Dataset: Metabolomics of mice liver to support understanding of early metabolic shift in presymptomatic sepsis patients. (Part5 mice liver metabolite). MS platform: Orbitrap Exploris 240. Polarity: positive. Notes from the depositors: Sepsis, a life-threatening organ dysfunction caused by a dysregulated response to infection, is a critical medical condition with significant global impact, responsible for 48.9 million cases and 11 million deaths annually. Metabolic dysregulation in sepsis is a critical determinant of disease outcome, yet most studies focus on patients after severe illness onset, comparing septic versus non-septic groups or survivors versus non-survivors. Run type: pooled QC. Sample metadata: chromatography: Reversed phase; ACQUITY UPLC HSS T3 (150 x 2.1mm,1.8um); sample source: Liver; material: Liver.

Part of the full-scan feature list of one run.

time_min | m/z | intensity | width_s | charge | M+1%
6.95 | 684.891 | 2.0e5 | 3 | - | -
6.95 | 542.321 | 1.9e5 | 3 | - | -
6.95 | 548.285 | 1.7e5 | 4 | - | -
6.95 | 167.091 | 1.3e5 | 27 | - | -
6.96 | 539.645 | 1.2e6 | 3 | 3 | 104
6.96 | 808.964 | 1.2e6 | 3 | 2 | 87
6.96 | 615.364 | 9.5e5 | 3 | - | -
6.96 | 593.682 | 7.7e5 | 3 | 3 | 102
6.96 | 585.988 | 7.1e5 | 3 | 3 | 88
6.96 | 526.300 | 4.5e5 | 3 | 2 | 53
6.96 | 294.179 | 4.0e5 | 3 | - | -
6.96 | 227.175 | 3.8e5 | 3 | - | -
6.96 | 878.478 | 3.6e5 | 3 | 2 | 94
6.96 | 115.075 | 3.1e5 | 4 | - | -
6.96 | 934.508 | 2.9e5 | 3 | - | -
6.96 | 759.419 | 2.0e5 | 11 | - | -
6.97 | 180.102 | 8.2e5 | 3 | - | -
6.97 | 615.163 | 6.0e5 | 3 | - | -
6.97 | 615.564 | 5.8e5 | 3 | - | -
6.97 | 786.711 | 5.2e5 | 2 | - | -
6.97 | 933.407 | 4.9e5 | 3 | - | -
6.97 | 615.765 | 4.4e5 | 3 | - | -
6.97 | 798.415 | 4.2e5 | 3 | - | -
6.97 | 645.866 | 3.9e5 | 3 | - | -
6.97 | 453.344 | 3.2e5 | 3 | - | -
6.97 | 557.334 | 2.6e5 | 3 | - | -
6.97 | 317.125 | 1.9e5 | 5 | - | -
6.97 | 798.918 | 1.7e5 | 3 | - | -
6.97 | 933.816 | 1.4e5 | 4 | - | -
6.98 | 440.266 | 8.1e5 | 3 | 2 | 57
6.98 | 401.262 | 7.9e5 | 3 | - | -
6.98 | 346.234 | 7.0e5 | 3 | - | -
6.98 | 435.241 | 6.7e5 | 3 | - | -
6.98 | 639.848 | 6.6e5 | 3 | - | -
6.98 | 514.324 | 6.3e5 | 3 | - | -
6.98 | 415.292 | 6.1e5 | 4 | - | -
6.98 | 497.790 | 5.7e5 | 3 | - | -
6.98 | 933.465 | 4.4e5 | 3 | - | -
6.98 | 933.349 | 3.7e5 | 3 | - | -
6.98 | 933.289 | 3.5e5 | 4 | - | -
6.98 | 933.521 | 3.4e5 | 4 | - | -
6.98 | 437.240 | 2.9e5 | 3 | - | -
6.98 | 215.128 | 2.0e5 | 3 | - | -
6.98 | 437.273 | 1.9e5 | 3 | - | -
6.98 | 752.745 | 1.9e5 | 5 | - | -
7.00 | 708.733 | 9.2e5 | 3 | - | -
7.00 | 311.143 | 7.1e5 | 3 | - | -
7.00 | 350.208 | 6.7e5 | 4 | - | -
7.00 | 763.020 | 5.0e5 | 3 | - | -
7.00 | 831.265 | 3.7e5 | 3 | - | -
7.00 | 704.406 | 3.7e5 | 3 | - | -
7.00 | 197.117 | 2.9e5 | 4 | - | -
7.00 | 933.229 | 2.5e5 | 3 | - | -
7.00 | 237.110 | 2.4e5 | 3 | - | -
7.00 | 84.960 | 2.4e5 | 111 | - | -
7.00 | 828.355 | 2.3e5 | 3 | 3 | 171
7.00 | 760.902 | 1.7e5 | 4 | - | -
7.00 | 264.873 | 1.4e5 | 25 | - | -
7.00 | 758.397 | 1.4e5 | 5 | - | -
7.01 | 708.875 | 1.3e6 | 3 | - | -
7.01 | 709.018 | 1.3e6 | 3 | - | -
7.01 | 618.098 | 1.3e6 | 3 | 2 | 110
7.01 | 709.089 | 1.3e6 | 3 | - | -
7.01 | 708.947 | 1.2e6 | 3 | - | -
7.01 | 763.096 | 1.1e6 | 3 | - | -
7.01 | 826.603 | 1.1e6 | 3 | - | -
7.01 | 320.207 | 1.1e6 | 3 | - | -
7.01 | 537.838 | 1.1e6 | 3 | 2 | 71
7.01 | 763.710 | 1.0e6 | 3 | - | -
7.01 | 902.201 | 1.0e6 | 3 | - | -
7.01 | 827.268 | 8.9e5 | 3 | - | -
7.01 | 901.747 | 8.8e5 | 3 | - | -
7.01 | 366.237 | 8.5e5 | 3 | - | -
7.01 | 902.292 | 8.4e5 | 3 | - | -
7.01 | 618.888 | 8.3e5 | 3 | 2 | 75
7.01 | 823.796 | 8.3e5 | 3 | 3 | 146
7.01 | 708.803 | 7.9e5 | 3 | - | -
7.01 | 902.384 | 6.9e5 | 3 | - | -
7.01 | 765.016 | 6.9e5 | 3 | - | -
7.01 | 299.110 | 5.8e5 | 3 | - | -
7.01 | 767.626 | 5.8e5 | 3 | - | -
7.01 | 831.426 | 5.7e5 | 3 | - | -
7.01 | 763.786 | 5.7e5 | 3 | - | -
7.01 | 901.656 | 5.5e5 | 3 | - | -
7.01 | 831.346 | 5.5e5 | 3 | - | -
7.01 | 767.549 | 5.3e5 | 3 | - | -
7.01 | 708.661 | 5.2e5 | 3 | - | -
7.01 | 828.600 | 5.1e5 | 3 | - | -
7.01 | 826.519 | 4.5e5 | 3 | - | -
7.01 | 767.473 | 4.4e5 | 3 | - | -
7.01 | 765.092 | 4.1e5 | 4 | - | -
7.01 | 767.395 | 4.0e5 | 3 | - | -
7.01 | 828.851 | 3.9e5 | 3 | - | -
7.01 | 277.128 | 3.8e5 | 3 | - | -
7.01 | 557.283 | 3.6e5 | 4 | 2 | 66
7.01 | 763.863 | 3.1e5 | 5 | - | -
7.01 | 902.476 | 2.9e5 | 3 | - | -
7.01 | 213.160 | 2.9e5 | 4 | - | -
7.01 | 828.430 | 2.8e5 | 3 | 3 | 166
7.01 | 906.740 | 2.3e5 | 3 | - | -
7.01 | 710.516 | 2.2e5 | 3 | - | -
7.01 | 767.241 | 1.9e5 | 5 | - | -
7.01 | 661.881 | 1.9e5 | 5 | - | -
7.02 | 423.275 | 7.0e5 | 3 | - | -
7.02 | 772.457 | 6.1e5 | 3 | - | -
7.02 | 417.250 | 5.8e5 | 4 | - | -
7.02 | 772.205 | 5.2e5 | 3 | 2 | 94
7.02 | 764.865 | 4.7e5 | 3 | - | -
7.02 | 764.939 | 3.6e5 | 3 | - | -
7.02 | 903.927 | 3.5e5 | 3 | - | -
7.02 | 753.409 | 3.5e5 | 3 | - | -
7.02 | 831.509 | 3.4e5 | 4 | - | -
7.02 | 789.433 | 2.7e5 | 3 | - | -
7.02 | 772.959 | 2.6e5 | 3 | - | -
7.02 | 195.099 | 2.2e5 | 3 | - | -
7.02 | 903.745 | 2.1e5 | 4 | - | -
7.02 | 675.378 | 2.1e5 | 5 | - | -
7.02 | 826.433 | 1.9e5 | 5 | - | -
7.03 | 783.435 | 1.3e6 | 3 | 2 | 154
7.03 | 626.949 | 1.2e6 | 3 | 1 | 27
7.03 | 627.551 | 1.1e6 | 3 | - | -
7.03 | 227.212 | 6.9e5 | 3 | - | -
7.03 | 627.751 | 5.0e5 | 3 | - | -
7.03 | 390.740 | 5.0e5 | 3 | - | -
7.03 | 522.792 | 4.7e5 | 3 | 3 | 48
7.03 | 747.421 | 4.7e5 | 3 | - | -
7.03 | 677.872 | 3.4e5 | 2 | - | -
7.03 | 522.625 | 3.3e5 | 3 | 3 | 119
7.03 | 801.413 | 3.1e5 | 3 | - | -
7.03 | 797.165 | 2.2e5 | 3 | - | -
7.03 | 769.085 | 1.9e5 | 3 | - | -
7.03 | 136.022 | 1.3e5 | 3 | - | -
7.04 | 529.330 | 1.3e6 | 3 | 2 | 53
7.04 | 445.288 | 8.0e5 | 3 | 2 | 53
7.04 | 509.074 | 6.8e5 | 2 | - | -
7.04 | 762.416 | 5.5e5 | 3 | 3 | 97
7.04 | 563.809 | 4.6e5 | 3 | - | -
7.04 | 486.771 | 3.5e5 | 3 | - | -
7.04 | 747.217 | 3.0e5 | 3 | - | -
7.04 | 641.836 | 2.3e5 | 3 | - | -
7.04 | 736.867 | 1.9e5 | 4 | - | -
7.04 | 802.943 | 1.8e5 | 4 | - | -
7.05 | 630.153 | 1.3e6 | 4 | - | -
7.05 | 630.354 | 1.1e6 | 4 | - | -
7.05 | 786.939 | 9.2e5 | 3 | 2 | 152
7.05 | 299.140 | 7.0e5 | 3 | - | -
7.05 | 629.753 | 6.8e5 | 4 | 1 | 36
7.05 | 630.555 | 5.7e5 | 3 | - | -
7.05 | 525.128 | 4.5e5 | 3 | - | -
7.05 | 525.295 | 3.4e5 | 3 | - | -
7.05 | 306.155 | 2.3e5 | 6 | - | -
7.05 | 673.379 | 2.3e5 | 3 | - | -
7.05 | 544.300 | 2.2e5 | 5 | - | -
7.05 | 524.961 | 1.8e5 | 3 | - | -
7.06 | 203.121 | 8.6e5 | 4 | - | -
7.06 | 213.110 | 2.9e5 | 3 | - | -
7.06 | 378.239 | 2.3e5 | 5 | - | -
7.06 | 158.117 | 2.3e5 | 3 | - | -
7.06 | 441.308 | 2.1e5 | 3 | - | -
7.06 | 141.091 | 2.1e5 | 17 | - | -
7.07 | 467.302 | 8.1e5 | 3 | 2 | 39
7.07 | 708.695 | 7.7e5 | 3 | - | -
7.07 | 449.276 | 5.6e5 | 4 | - | -
7.07 | 582.335 | 5.1e5 | 3 | - | -
7.07 | 676.881 | 4.9e5 | 3 | 2 | 45
7.07 | 697.414 | 4.4e5 | 3 | 2 | 88
7.07 | 709.029 | 4.1e5 | 3 | - | -
7.07 | 676.631 | 3.3e5 | 3 | 2 | 133
7.07 | 325.222 | 3.1e5 | 5 | - | -
7.07 | 858.459 | 2.3e5 | 4 | - | -
7.07 | 709.364 | 2.2e5 | 3 | - | -
7.07 | 820.433 | 2.1e5 | 5 | - | -
7.07 | 123.080 | 1.5e5 | 25 | - | -
7.07 | 128.107 | 1.2e5 | 3 | - | -
7.08 | 311.142 | 1.2e6 | 3 | - | -
7.08 | 398.209 | 8.7e5 | 4 | - | -
7.08 | 828.232 | 5.2e5 | 3 | - | -
7.08 | 769.061 | 4.0e5 | 5 | - | -
7.08 | 827.980 | 3.8e5 | 4 | 2 | 55
7.08 | 88.076 | 3.5e5 | 164 | - | -
7.08 | 769.425 | 3.2e5 | 9 | - | -
7.08 | 868.316 | 1.9e5 | 3 | - | -
7.08 | 165.091 | 1.7e5 | 7 | - | -
7.10 | 611.250 | 1.3e6 | 3 | - | -
7.10 | 840.246 | 1.2e6 | 3 | 2 | 72
7.10 | 770.426 | 1.1e6 | 3 | - | -
7.10 | 672.399 | 1.1e6 | 3 | - | -
7.10 | 770.517 | 1.0e6 | 3 | - | -
7.10 | 506.830 | 9.5e5 | 3 | - | -
7.10 | 770.336 | 9.1e5 | 3 | - | -
7.10 | 489.315 | 8.8e5 | 3 | 2 | 45
7.10 | 839.995 | 8.4e5 | 3 | 2 | 149
7.10 | 870.467 | 8.2e5 | 3 | - | -
7.10 | 845.965 | 8.0e5 | 3 | 2 | 55
7.10 | 672.598 | 8.0e5 | 3 | - | -
7.10 | 846.067 | 7.5e5 | 3 | - | -
7.10 | 770.790 | 6.6e5 | 5 | - | -
7.10 | 847.570 | 6.5e5 | 3 | - | -
7.10 | 769.243 | 6.1e5 | 5 | - | -
7.10 | 769.152 | 5.9e5 | 3 | 1 | 79
7.10 | 847.268 | 5.9e5 | 3 | - | -
7.10 | 706.392 | 5.9e5 | 4 | 2 | 47
7.10 | 672.799 | 5.6e5 | 3 | - | -
7.10 | 770.974 | 5.1e5 | 3 | - | -
7.10 | 770.244 | 5.0e5 | 3 | - | -
7.10 | 835.966 | 4.9e5 | 3 | - | -
7.10 | 847.668 | 4.7e5 | 3 | - | -
7.10 | 835.717 | 4.1e5 | 3 | - | -
7.10 | 771.062 | 4.0e5 | 3 | - | -
7.10 | 845.769 | 3.6e5 | 2 | - | -
7.10 | 756.419 | 3.6e5 | 3 | - | -
7.10 | 867.465 | 3.5e5 | 7 | 1 | 54
7.10 | 654.731 | 3.0e5 | 3 | 3 | 113
7.10 | 856.453 | 2.9e5 | 3 | - | -
7.10 | 827.727 | 2.6e5 | 3 | - | -
7.10 | 706.641 | 2.5e5 | 3 | - | -
7.10 | 723.056 | 2.5e5 | 3 | 3 | 97
7.10 | 867.866 | 2.4e5 | 3 | - | -
7.10 | 812.944 | 2.4e5 | 4 | - | -
7.10 | 471.258 | 2.0e5 | 3 | - | -
7.10 | 143.107 | 1.4e5 | 3 | - | -
7.11 | 770.609 | 8.8e5 | 3 | - | -
7.11 | 88.021 | 7.3e5 | 3 | - | -
7.11 | 870.266 | 7.3e5 | 3 | - | -
7.11 | 870.668 | 6.5e5 | 4 | - | -
7.11 | 870.068 | 6.2e5 | 3 | 1 | 43
7.11 | 846.168 | 4.9e5 | 3 | 1 | 59
7.11 | 847.469 | 4.7e5 | 4 | - | -
7.11 | 768.970 | 4.6e5 | 3 | - | -
7.11 | 823.686 | 4.5e5 | 3 | 2 | 67
7.11 | 823.434 | 4.5e5 | 4 | 2 | 87
7.11 | 774.421 | 4.4e5 | 3 | - | -
7.11 | 769.520 | 4.0e5 | 3 | - | -
7.11 | 770.882 | 3.9e5 | 3 | - | -
7.11 | 86.096 | 3.8e5 | 5 | - | -
7.11 | 709.435 | 3.5e5 | 3 | - | -
7.11 | 684.132 | 3.5e5 | 3 | - | -
7.11 | 725.391 | 3.4e5 | 3 | - | -
7.11 | 621.060 | 3.3e5 | 3 | - | -
7.11 | 827.434 | 3.1e5 | 5 | 1 | 82
7.11 | 784.940 | 3.1e5 | 5 | - | -
7.11 | 719.053 | 2.8e5 | 5 | 3 | 148
7.11 | 825.988 | 2.7e5 | 3 | - | -
7.11 | 621.729 | 2.2e5 | 4 | - | -
7.11 | 939.849 | 2.0e5 | 3 | - | -
7.11 | 834.435 | 1.8e5 | 3 | - | -
7.11 | 749.265 | 1.7e5 | 4 | - | -
7.12 | 566.299 | 9.5e5 | 3 | - | -
7.12 | 511.328 | 8.9e5 | 3 | 2 | 40
7.12 | 706.226 | 3.0e5 | 4 | - | -
7.12 | 490.266 | 2.9e5 | 5 | - | -
7.12 | 748.385 | 2.9e5 | 3 | 1 | 55
7.12 | 832.648 | 2.6e5 | 4 | - | -
7.12 | 838.110 | 2.5e5 | 6 | 3 | 133
7.12 | 163.977 | 2.3e5 | 36 | - | -
7.12 | 116.986 | 1.6e5 | 60 | - | -
7.13 | 860.911 | 1.3e6 | 3 | - | -
7.13 | 753.412 | 1.3e6 | 3 | 2 | 83
7.13 | 758.275 | 1.1e6 | 3 | - | -
7.13 | 720.097 | 9.8e5 | 3 | - | -
7.13 | 615.367 | 8.0e5 | 3 | - | -
7.13 | 719.930 | 7.9e5 | 3 | 3 | 99
7.13 | 533.341 | 7.8e5 | 3 | - | -
7.13 | 758.107 | 7.7e5 | 3 | 3 | 119
7.13 | 909.728 | 5.7e5 | 3 | - | -
7.13 | 861.715 | 5.5e5 | 3 | - | -
7.13 | 698.909 | 5.0e5 | 3 | 2 | 66
7.13 | 615.511 | 4.8e5 | 4 | - | -
7.13 | 280.238 | 4.6e5 | 3 | - | -
7.13 | 146.118 | 4.5e5 | 7 | - | -
7.13 | 764.402 | 3.4e5 | 4 | - | -
7.13 | 863.715 | 2.9e5 | 3 | - | -
7.13 | 184.133 | 2.8e5 | 3 | - | -
7.13 | 125.096 | 1.3e5 | 6 | - | -
7.14 | 593.329 | 1.1e6 | 3 | - | -
7.14 | 717.427 | 9.3e5 | 3 | - | -
7.14 | 861.512 | 8.8e5 | 3 | - | -
7.14 | 821.460 | 8.5e5 | 3 | - | -
7.14 | 219.138 | 7.1e5 | 3 | - | -
7.14 | 615.224 | 6.9e5 | 3 | - | -
7.14 | 758.608 | 6.8e5 | 3 | - | -
7.14 | 860.710 | 6.0e5 | 3 | - | -
7.14 | 729.600 | 5.3e5 | 3 | - | -
7.14 | 729.768 | 4.8e5 | 3 | - | -
7.14 | 909.929 | 3.6e5 | 3 | - | -
7.14 | 615.797 | 2.4e5 | 3 | - | -
7.14 | 164.984 | 1.9e5 | 40 | - | -
7.15 | 229.227 | 9.4e5 | 3 | - | -
7.15 | 555.355 | 6.2e5 | 3 | - | -
7.15 | 688.271 | 5.6e5 | 3 | - | -
7.15 | 335.134 | 5.1e5 | 3 | - | -
7.15 | 229.143 | 4.1e5 | 5 | - | -
7.15 | 366.176 | 3.9e5 | 3 | - | -
7.15 | 752.189 | 3.4e5 | 3 | - | -
7.15 | 756.731 | 2.9e5 | 3 | - | -
7.16 | 675.567 | 1.1e6 | 3 | - | -
7.16 | 675.366 | 1.1e6 | 3 | 2 | 67
7.16 | 750.295 | 1.0e6 | 3 | 3 | 143
7.16 | 675.668 | 8.9e5 | 3 | - | -
7.16 | 750.184 | 7.6e5 | 3 | 3 | 213
7.16 | 675.767 | 7.4e5 | 3 | - | -
7.16 | 688.471 | 6.7e5 | 3 | - | -
7.16 | 844.207 | 6.1e5 | 4 | - | -
7.16 | 688.672 | 6.0e5 | 4 | - | -
7.16 | 688.370 | 5.4e5 | 4 | - | -
7.16 | 332.197 | 5.2e5 | 3 | - | -
7.16 | 676.869 | 4.3e5 | 4 | - | -
7.16 | 752.960 | 3.9e5 | 3 | - | -
7.16 | 675.266 | 3.9e5 | 3 | - | -
7.16 | 750.073 | 3.7e5 | 5 | - | -
7.16 | 752.850 | 3.5e5 | 3 | - | -
7.16 | 677.866 | 3.4e5 | 3 | - | -
7.16 | 169.122 | 2.6e5 | 7 | - | -
7.16 | 843.830 | 2.6e5 | 3 | - | -
7.17 | 675.466 | 1.3e6 | 3 | - | -
7.17 | 716.832 | 1.0e6 | 3 | - | -
7.17 | 764.856 | 9.5e5 | 3 | - | -
7.17 | 764.744 | 7.6e5 | 3 | - | -
7.17 | 716.610 | 7.3e5 | 3 | 3 | 84
7.17 | 716.721 | 7.2e5 | 3 | - | -
7.17 | 577.368 | 6.6e5 | 3 | - | -
7.17 | 844.332 | 5.6e5 | 3 | - | -
7.17 | 843.957 | 5.4e5 | 3 | 2 | 90
7.17 | 764.635 | 5.0e5 | 3 | 3 | 135
7.17 | 806.185 | 4.7e5 | 3 | 2 | 76
7.17 | 716.498 | 4.2e5 | 3 | - | -
7.17 | 688.571 | 4.2e5 | 3 | - | -
7.17 | 699.780 | 4.0e5 | 3 | - | -
7.17 | 223.130 | 3.9e5 | 4 | - | -
7.17 | 107.085 | 3.8e5 | 6 | - | -
7.17 | 865.474 | 3.6e5 | 7 | 3 | 127
7.17 | 717.055 | 3.5e5 | 3 | - | -
7.17 | 765.411 | 2.8e5 | 3 | - | -
7.17 | 163.075 | 2.5e5 | 4 | - | -
7.17 | 632.341 | 2.3e5 | 3 | - | -
7.17 | 168.138 | 1.9e5 | 3 | - | -
7.17 | 860.087 | 1.8e5 | 3 | - | -
7.17 | 81.070 | 1.7e5 | 5 | - | -
7.17 | 853.450 | 1.7e5 | 5 | - | -
7.17 | 149.023 | 1.6e5 | 5 | - | -
7.18 | 811.467 | 1.0e6 | 3 | 3 | 81
7.18 | 811.301 | 1.0e6 | 2 | 3 | 119
7.18 | 959.953 | 9.8e5 | 3 | - | -
7.18 | 685.253 | 7.8e5 | 3 | - | -
7.18 | 732.950 | 7.0e5 | 3 | 3 | 99
7.18 | 378.239 | 6.5e5 | 2 | - | -
7.18 | 958.950 | 6.3e5 | 3 | - | -
7.18 | 576.211 | 5.9e5 | 3 | - | -
7.18 | 699.680 | 5.6e5 | 3 | - | -
7.18 | 599.381 | 5.5e5 | 3 | - | -
7.18 | 973.760 | 5.4e5 | 3 | - | -
7.18 | 699.880 | 5.1e5 | 3 | - | -
7.18 | 733.396 | 5.0e5 | 4 | - | -
7.18 | 227.175 | 5.0e5 | 3 | - | -
7.18 | 806.564 | 5.0e5 | 3 | - | -
7.18 | 808.447 | 4.3e5 | 3 | - | -
7.18 | 782.788 | 4.2e5 | 2 | - | -
7.18 | 824.569 | 3.6e5 | 3 | - | -
7.18 | 645.350 | 3.6e5 | 3 | - | -
7.18 | 777.532 | 3.5e5 | 3 | - | -
7.18 | 702.492 | 3.5e5 | 3 | - | -
7.18 | 824.445 | 3.5e5 | 3 | - | -
7.18 | 699.579 | 3.4e5 | 3 | - | -
7.18 | 752.075 | 3.4e5 | 4 | - | -
7.18 | 803.460 | 3.2e5 | 3 | - | -
7.18 | 702.379 | 3.0e5 | 4 | 3 | 118
7.18 | 104.963 | 1.9e5 | 153 | - | -
7.19 | 696.391 | 1.2e6 | 3 | 2 | 74
7.19 | 685.969 | 9.6e5 | 3 | - | -
7.19 | 733.061 | 8.0e5 | 3 | - | -
7.19 | 733.174 | 7.2e5 | 3 | - | -
7.19 | 757.084 | 6.4e5 | 3 | - | -
7.19 | 843.221 | 5.5e5 | 3 | - | -
7.19 | 698.414 | 5.4e5 | 3 | 3 | 139
7.19 | 790.097 | 5.4e5 | 3 | - | -
7.19 | 789.987 | 4.8e5 | 5 | - | -
7.19 | 806.439 | 4.7e5 | 5 | - | -
7.19 | 806.313 | 4.3e5 | 3 | - | -
7.19 | 842.971 | 4.2e5 | 3 | - | -
7.19 | 695.545 | 4.1e5 | 3 | - | -
7.19 | 790.212 | 3.8e5 | 3 | - | -
7.19 | 777.422 | 3.3e5 | 9 | - | -
7.19 | 659.957 | 3.0e5 | 3 | - | -
7.19 | 921.354 | 2.9e5 | 3 | - | -
7.19 | 659.757 | 2.8e5 | 3 | - | -
7.19 | 824.821 | 2.5e5 | 3 | - | -
7.19 | 314.850 | 1.8e5 | 30 | - | -
7.19 | 116.986 | 1.4e5 | 6 | - | -
7.21 | 588.831 | 1.1e6 | 3 | 2 | 60
7.21 | 672.784 | 1.1e6 | 3 | - | -
7.21 | 839.978 | 9.3e5 | 5 | 1 | 80
7.21 | 672.183 | 8.9e5 | 4 | - | -
7.21 | 711.088 | 8.8e5 | 3 | - | -
7.21 | 710.988 | 7.7e5 | 3 | - | -
7.21 | 789.875 | 7.6e5 | 3 | - | -
7.21 | 711.188 | 6.5e5 | 3 | - | -
7.21 | 672.985 | 6.2e5 | 3 | - | -
7.21 | 710.888 | 5.1e5 | 3 | - | -
7.21 | 560.487 | 4.6e5 | 3 | 3 | 67
7.21 | 659.857 | 4.4e5 | 3 | - | -
